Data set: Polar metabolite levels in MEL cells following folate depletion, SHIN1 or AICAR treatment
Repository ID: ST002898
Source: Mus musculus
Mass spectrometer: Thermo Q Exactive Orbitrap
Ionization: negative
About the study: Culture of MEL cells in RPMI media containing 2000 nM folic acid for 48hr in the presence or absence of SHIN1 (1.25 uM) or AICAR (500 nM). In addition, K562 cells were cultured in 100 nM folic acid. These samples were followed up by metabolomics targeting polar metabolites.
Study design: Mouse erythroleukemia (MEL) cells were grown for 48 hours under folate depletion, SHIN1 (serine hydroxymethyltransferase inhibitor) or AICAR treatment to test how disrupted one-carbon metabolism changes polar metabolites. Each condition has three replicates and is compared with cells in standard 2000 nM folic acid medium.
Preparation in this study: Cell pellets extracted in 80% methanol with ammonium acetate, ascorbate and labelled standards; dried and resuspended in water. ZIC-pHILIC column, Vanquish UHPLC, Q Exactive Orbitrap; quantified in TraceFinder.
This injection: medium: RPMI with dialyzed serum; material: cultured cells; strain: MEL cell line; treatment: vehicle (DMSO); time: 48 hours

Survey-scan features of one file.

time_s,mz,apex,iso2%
701,306.046,1.4e5,-
701,321.054,1.3e5,-
701,451.052,7.5e4,-
701,221.030,6.3e4,-
701,206.988,6.1e4,-
701,343.041,6.0e4,-
701,544.078,5.9e4,-
704,168.981,8.2e5,-
704,395.027,4.2e5,-
704,365.017,2.0e5,-
704,96.977,1.9e5,-
704,388.965,1.8e5,-
704,379.063,1.3e5,-
704,183.004,1.3e5,-
704,288.083,1.3e5,-
704,407.027,1.2e5,-
704,551.066,1.2e5,-
704,404.027,1.2e5,-
704,176.020,1.1e5,-
704,360.048,1.1e5,-
704,174.988,9.6e4,-
704,177.004,8.5e4,-
704,168.529,8.4e4,-
704,420.022,7.3e4,-
704,112.040,6.8e4,-
704,111.056,6.8e4,-
704,135.971,6.7e4,-
704,170.993,6.3e4,-
704,234.025,5.8e4,-
706,425.038,7.7e5,-
706,378.012,4.2e5,-
706,552.064,4.1e5,-
706,348.057,2.9e5,-
706,297.036,2.8e5,-
706,374.997,2.7e5,-
706,144.030,2.6e5,-
706,424.041,2.0e5,-
706,186.004,1.8e5,-
706,377.016,1.7e5,-
706,205.035,1.4e5,-
706,123.056,1.3e5,-
706,102.019,1.3e5,-
706,132.030,1.1e5,-
706,332.062,1.1e5,-
706,141.067,1.0e5,-
706,159.077,8.0e4,-
706,116.959,7.7e4,-
706,282.993,7.1e4,-
706,292.067,6.6e4,-
708,337.041,8.0e5,-
708,390.981,4.8e5,-
708,267.035,4.1e5,-
708,188.020,3.8e5,-
708,279.035,3.1e5,-
708,174.004,2.9e5,-
708,306.939,2.4e5,-
708,316.031,2.0e5,-
708,142.014,1.9e5,-
708,275.052,1.8e5,-
708,126.019,1.4e5,-
708,353.053,1.2e5,-
708,389.985,1.2e5,-
708,100.988,1.2e5,-
708,243.471,1.1e5,-
708,426.021,9.7e4,-
708,98.025,9.0e4,-
708,288.072,7.1e4,-
708,400.983,6.6e4,-
708,318.992,5.8e4,-
711,162.004,5.4e5,-
711,312.007,4.7e5,-
711,306.015,3.0e5,-
711,147.030,2.8e5,-
711,303.999,2.7e5,-
711,78.959,2.2e5,-
711,465.982,2.1e5,-
711,434.038,2.0e5,-
711,363.020,1.5e5,-
711,333.057,1.2e5,-
711,160.025,1.2e5,-
711,86.025,1.0e5,-
711,320.006,8.6e4,-
711,91.022,7.6e4,-
711,245.030,7.5e4,-
711,233.030,7.4e4,-
711,264.072,7.3e4,-
711,306.027,6.7e4,-
711,320.062,6.4e4,-
711,235.026,6.2e4,-
711,377.036,5.9e4,-
713,72.993,6.7e5,-
713,338.966,3.2e5,-
713,293.955,2.0e5,-
713,277.000,1.2e5,-
713,380.543,1.1e5,-
713,323.006,1.1e5,-
713,416.943,1.0e5,-
713,371.933,1.0e5,-
713,309.070,8.3e4,-
713,188.000,6.6e4,-
715,306.065,6.2e5,-
715,128.968,5.3e5,14
715,110.970,5.3e5,-
715,221.938,4.7e5,-
715,376.894,4.6e5,-
715,236.041,4.4e5,-
715,132.995,3.9e5,-
715,200.965,3.8e5,-
715,334.022,3.3e5,-
715,232.014,3.1e5,-
715,299.916,3.1e5,-
715,164.056,2.9e5,-
715,300.913,2.5e5,-
715,144.945,2.5e5,-
715,462.082,2.2e5,-
715,204.979,2.2e5,-
715,269.014,2.2e5,-
715,301.020,1.8e5,-
715,226.932,1.8e5,-
715,200.952,1.5e5,-
715,452.082,1.5e5,-
715,202.941,1.4e5,-
715,616.152,1.2e5,-
715,293.533,1.2e5,-
715,322.971,1.2e5,-
715,611.094,1.2e5,-
715,149.954,1.0e5,-
715,131.998,9.0e4,-
715,306.925,8.9e4,-
715,278.015,8.7e4,-
715,186.965,7.5e4,-
715,340.982,7.5e4,-
715,178.983,7.4e4,-
715,272.088,7.3e4,-
715,333.026,7.2e4,-
715,275.088,6.6e4,-
715,333.046,6.5e4,-
715,203.983,6.0e4,-
717,209.976,8.6e5,-
717,633.128,7.3e5,10
717,269.942,3.6e5,-
717,588.075,3.5e5,-
717,290.946,2.7e5,-
717,308.573,2.2e5,-
717,138.987,2.0e5,-
717,211.971,1.8e5,-
717,323.966,1.5e5,-
717,314.946,1.3e5,-
717,148.967,1.2e5,-
717,289.996,1.2e5,-
717,230.537,1.1e5,-
717,266.981,1.0e5,-
717,639.137,8.8e4,-
717,304.060,8.8e4,-
717,282.956,8.3e4,-
717,649.096,8.1e4,-
717,201.051,8.0e4,-
717,347.920,7.6e4,-
717,114.984,7.6e4,-
717,251.004,7.3e4,-
717,238.950,7.2e4,-
717,312.942,6.7e4,-
717,289.000,6.1e4,-
720,128.035,9.2e5,-
720,287.953,6.8e5,-
720,366.927,4.9e5,10
720,348.916,4.2e5,8
720,289.948,3.2e5,-
720,88.991,2.2e5,-
720,271.938,2.0e5,-
720,198.954,1.8e5,-
720,454.074,1.3e5,-
720,272.935,1.1e5,-
720,315.046,1.0e5,-
720,192.961,1.0e5,-
720,365.930,9.3e4,-
720,309.046,8.0e4,-
720,444.904,7.8e4,-
720,392.923,7.4e4,-
720,359.073,6.0e4,-
722,423.022,5.8e5,-
722,247.057,2.3e5,-
722,261.072,1.9e5,-
722,203.019,1.2e5,-
722,275.017,1.2e5,-
722,709.114,1.1e5,-
722,408.022,9.7e4,-
722,229.046,6.3e4,-
722,258.025,6.3e4,-
722,289.020,6.2e4,-
722,554.123,6.1e4,-
722,308.978,6.0e4,-
724,204.015,9.3e5,-
724,293.051,2.4e5,-
724,217.035,2.0e5,-
724,376.052,1.6e5,-
724,594.926,8.4e4,-
724,235.009,7.2e4,-
724,303.036,7.0e4,-
724,349.041,6.9e4,-
724,116.035,6.5e4,-
724,139.015,6.2e4,-
724,232.046,6.1e4,-
724,367.052,6.1e4,-
727,118.942,2.0e5,-
727,138.970,1.9e5,-
727,98.956,1.9e5,-
727,302.966,1.7e5,-
727,434.025,1.7e5,-
727,85.029,1.7e5,-
727,174.937,1.7e5,-
727,391.018,1.4e5,-
727,216.909,1.0e5,-
727,258.975,9.6e4,-
728,518.956,1.3e5,-
729,304.982,7.2e5,-
729,347.025,6.4e5,-
729,246.025,6.1e5,-
729,336.049,5.4e5,-
729,496.988,3.5e5,-
729,288.987,3.4e5,-
729,318.046,2.2e5,-
729,343.993,2.0e5,-
729,436.956,1.0e5,-
729,338.004,6.9e4,-
731,402.995,8.0e5,-
731,407.027,6.6e5,-
731,351.037,6.4e5,-
731,442.017,4.6e5,-
731,85.029,4.4e5,-
731,90.971,4.2e5,-
731,493.945,4.2e5,-
731,252.959,4.2e5,-
731,290.967,3.2e5,-
731,335.042,2.9e5,-
731,392.903,2.5e5,-
731,111.020,2.3e5,-
731,520.906,2.1e5,-
731,526.910,1.7e5,-
731,522.940,1.5e5,-
731,323.028,1.5e5,-
731,406.030,1.4e5,-
731,434.087,8.6e4,-
731,379.032,7.7e4,-
731,501.934,7.6e4,-
731,279.053,6.9e4,-
731,359.989,5.9e4,-
731,542.927,5.9e4,-
734,168.990,7.0e5,-
734,212.989,6.4e5,16
734,191.010,4.4e5,-
734,230.999,4.4e5,16
734,191.028,4.3e5,-
734,314.015,3.1e5,-
734,78.959,2.9e5,-
734,421.959,2.4e5,-
734,191.027,2.3e5,-
734,259.021,2.2e5,-
734,217.016,1.8e5,-
734,391.032,1.7e5,-
734,191.007,1.5e5,-
734,190.948,1.1e5,-
734,74.994,9.3e4,-
734,844.933,8.4e4,-
734,422.038,6.9e4,-
734,246.976,6.7e4,-
734,158.925,6.1e4,-
734,252.981,6.0e4,-
736,293.997,6.0e5,-
736,360.970,4.7e5,-
736,213.001,1.4e5,-
736,126.988,1.2e5,-
736,678.987,7.4e4,-
736,360.958,6.5e4,-
738,259.009,8.6e5,-
738,231.014,6.7e5,-
738,371.974,5.5e5,-
738,191.011,4.3e5,-
738,450.947,2.8e5,-
738,215.019,2.1e5,-
738,264.951,1.1e5,-
738,316.067,8.8e4,-
738,191.088,8.8e4,-
738,398.955,7.8e4,-
741,191.029,3.2e5,-
741,205.035,1.0e5,-
741,449.951,8.9e4,-
741,125.024,8.8e4,-
741,277.020,6.1e4,-
745,128.035,7.2e5,-
745,145.014,5.5e5,-
745,368.999,4.7e5,-
745,604.070,3.4e5,-
745,390.981,1.4e5,-
745,376.042,1.3e5,-
745,249.025,1.0e5,-
745,216.999,6.7e4,-
745,183.996,5.7e4,-
748,503.945,9.2e5,13
748,194.905,5.9e5,-
748,116.928,3.9e5,-
748,248.041,2.3e5,-
748,176.527,2.1e5,-
748,521.956,1.3e5,-
748,388.052,8.9e4,-
748,204.051,7.7e4,-
748,201.040,7.1e4,-
748,247.046,6.4e4,-
748,638.032,6.0e4,-
750,116.983,5.7e5,-
750,361.041,3.3e5,-
750,260.474,3.1e5,-
750,291.035,3.0e5,-
750,402.011,2.6e5,-
750,252.467,2.5e5,-
750,233.030,1.1e5,-
750,525.926,9.3e4,-
750,286.056,8.6e4,-
750,421.062,7.9e4,-
750,492.961,7.8e4,-
750,537.934,6.3e4,-
750,282.993,5.9e4,-
752,175.024,7.3e5,-
752,128.035,7.0e5,-
752,127.003,3.8e5,-
752,274.020,3.5e5,-
752,247.009,1.6e5,-
752,358.041,1.4e5,-
752,299.052,1.4e5,-
752,230.030,1.3e5,-
752,346.041,1.1e5,-
752,292.067,6.8e4,-
752,321.046,6.4e4,-
752,377.047,6.3e4,-
755,346.078,5.2e5,-
755,331.030,2.3e5,-
755,124.988,1.7e5,-
755,333.046,1.0e5,-
755,186.040,8.6e4,-
755,494.041,6.8e4,-
755,371.025,6.2e4,-
755,262.056,5.8e4,-
757,318.083,4.6e5,-
757,154.965,4.0e5,-
757,197.986,1.9e5,-
757,307.030,1.9e5,-
757,204.015,7.3e4,-
757,330.046,6.4e4,-
759,117.019,4.4e5,-
759,261.025,1.4e5,-
759,288.036,8.8e4,-
759,412.049,8.4e4,-
762,289.020,2.0e5,-
762,317.062,1.1e5,-
764,331.042,3.2e5,-
764,260.041,1.7e5,-
764,94.993,1.5e5,-
764,461.057,1.5e5,-
764,339.057,9.4e4,-
764,279.052,7.8e4,-
764,328.031,7.3e4,-
766,304.031,6.8e5,-
766,130.998,1.4e5,-
766,255.025,1.1e5,-
769,352.045,1.7e5,-
771,300.036,3.7e5,-
771,272.041,2.2e5,-
771,258.921,1.3e5,-
771,343.042,1.2e5,-
773,337.041,4.9e5,4
773,388.944,1.2e5,-
773,326.043,1.2e5,-
778,143.035,3.1e5,-
778,215.019,2.4e5,-
778,201.004,1.3e5,-
782,189.004,3.9e5,-
782,290.051,2.9e5,-
782,258.025,1.3e5,-
785,200.020,7.8e4,-
786,465.093,5.6e5,-
786,90.971,2.9e5,-
786,579.027,2.6e5,-
786,146.993,2.2e5,-
786,198.988,1.1e5,-
786,276.036,9.7e4,-
786,248.023,7.7e4,-
786,170.046,5.9e4,-
788,271.472,8.2e5,-
788,350.036,2.4e5,-
788,243.014,9.1e4,-
788,177.004,9.0e4,-
788,559.930,8.3e4,-
788,141.019,7.7e4,-
788,532.967,7.1e4,-
788,479.067,6.4e4,-
789,361.041,5.3e5,4
789,565.933,1.3e5,22
789,272.471,1.1e5,-
791,374.036,2.9e5,-
791,442.017,1.9e5,-
